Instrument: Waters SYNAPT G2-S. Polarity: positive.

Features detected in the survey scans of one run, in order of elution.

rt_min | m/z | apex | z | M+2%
6.39 | 448.059 | 8.7e2 | - | -
6.39 | 307.078 | 8.6e2 | - | -
6.39 | 410.104 | 7.8e2 | - | -
6.39 | 231.145 | 7.6e2 | - | -
6.39 | 519.114 | 6.7e2 | - | -
6.39 | 432.087 | 4.4e2 | - | -
6.39 | 172.060 | 4.0e2 | - | -
6.39 | 316.222 | 3.8e2 | - | -
6.40 | 313.139 | 2.2e3 | 1 | -
6.40 | 291.105 | 6.5e2 | - | -
6.40 | 100.076 | 6.1e2 | - | -
6.40 | 338.170 | 5.7e2 | - | -
6.42 | 158.081 | 1.6e3 | - | -
6.42 | 154.050 | 1.2e3 | - | -
6.42 | 157.097 | 9.3e2 | - | -
6.42 | 201.123 | 8.9e2 | - | -
6.42 | 224.127 | 7.1e2 | - | -
6.44 | 200.103 | 1.9e3 | - | -
6.44 | 166.086 | 1.8e3 | 1 | -
6.44 | 341.169 | 9.9e2 | - | -
6.44 | 175.119 | 8.1e2 | - | -
6.44 | 491.102 | 5.9e2 | - | -
6.44 | 120.081 | 5.8e2 | - | -
6.44 | 113.071 | 4.9e2 | - | -
6.44 | 115.087 | 4.4e2 | - | -
6.46 | 252.142 | 1.0e3 | - | -
6.46 | 289.175 | 9.3e2 | - | -
6.46 | 283.128 | 7.2e2 | - | -
6.46 | 158.093 | 4.3e2 | - | -
6.46 | 182.092 | 4.2e2 | - | -
6.46 | 170.082 | 3.8e2 | - | -
6.48 | 152.034 | 2.0e3 | - | -
6.48 | 526.175 | 1.9e3 | 1 | -
6.48 | 345.092 | 1.9e3 | - | -
6.48 | 171.065 | 1.6e3 | - | -
6.48 | 247.129 | 9.5e2 | - | -
6.48 | 305.161 | 8.9e2 | - | -
6.48 | 362.217 | 8.2e2 | - | -
6.48 | 547.104 | 7.4e2 | - | -
6.48 | 531.130 | 7.3e2 | - | -
6.48 | 319.096 | 6.7e2 | - | -
6.48 | 342.190 | 6.4e2 | - | -
6.48 | 367.073 | 6.1e2 | - | -
6.48 | 333.115 | 5.6e2 | - | -
6.48 | 170.044 | 4.3e2 | - | -
6.50 | 347.096 | 1.0e3 | - | -
6.50 | 284.331 | 6.3e2 | - | -
6.50 | 395.090 | 5.1e2 | - | -
6.50 | 170.064 | 3.9e2 | - | -
6.52 | 383.048 | 5.5e2 | - | -
6.52 | 128.107 | 5.2e2 | - | -
6.54 | 149.027 | 1.2e3 | - | -
6.54 | 302.086 | 8.0e2 | - | -
6.54 | 166.053 | 8.0e2 | - | -
6.54 | 235.106 | 7.6e2 | - | -
6.54 | 128.071 | 7.3e2 | - | -
6.54 | 393.100 | 4.9e2 | - | -
6.54 | 180.102 | 4.5e2 | - | -
6.54 | 610.315 | 4.5e2 | - | -
6.54 | 443.116 | 4.3e2 | - | -
6.55 | 275.069 | 2.0e3 | - | -
6.55 | 453.143 | 1.7e3 | - | -
6.55 | 189.033 | 1.1e3 | - | -
6.55 | 293.080 | 1.1e3 | - | -
6.55 | 519.115 | 8.4e2 | - | -
6.55 | 191.103 | 6.5e2 | - | -
6.55 | 475.125 | 5.9e2 | - | -
6.55 | 351.105 | 5.4e2 | - | -
6.55 | 236.058 | 4.9e2 | - | -
6.55 | 291.147 | 4.0e2 | - | -
6.55 | 174.076 | 3.8e2 | - | -
6.57 | 244.128 | 1.3e3 | - | -
6.57 | 281.112 | 6.0e2 | - | -
6.57 | 291.143 | 5.7e2 | - | -
6.57 | 498.134 | 5.1e2 | - | -
6.59 | 182.081 | 6.3e2 | - | -
6.59 | 147.076 | 6.0e2 | - | -
6.59 | 132.102 | 4.3e2 | - | -
6.59 | 458.470 | 4.1e2 | - | -
6.60 | 282.152 | 9.1e2 | - | -
6.60 | 514.534 | 4.3e2 | - | -
6.62 | 203.139 | 2.0e3 | - | -
6.62 | 497.132 | 1.7e3 | - | -
6.62 | 130.050 | 1.7e3 | 1 | -
6.62 | 296.065 | 1.3e3 | - | -
6.62 | 379.120 | 1.3e3 | - | -
6.62 | 173.092 | 1.0e3 | - | -
6.62 | 213.123 | 7.9e2 | - | -
6.62 | 331.160 | 5.7e2 | - | -
6.62 | 221.018 | 4.7e2 | - | -
6.62 | 117.055 | 4.3e2 | - | -
6.62 | 188.091 | 4.1e2 | - | -
6.62 | 245.114 | 3.8e2 | - | -
6.64 | 280.091 | 9.3e2 | 1 | -
6.64 | 105.111 | 6.4e2 | - | -
6.64 | 395.095 | 5.8e2 | - | -
6.64 | 426.198 | 5.1e2 | - | -
6.64 | 162.055 | 4.6e2 | - | -
6.64 | 614.210 | 4.2e2 | - | -
6.66 | 338.170 | 6.4e2 | - | -
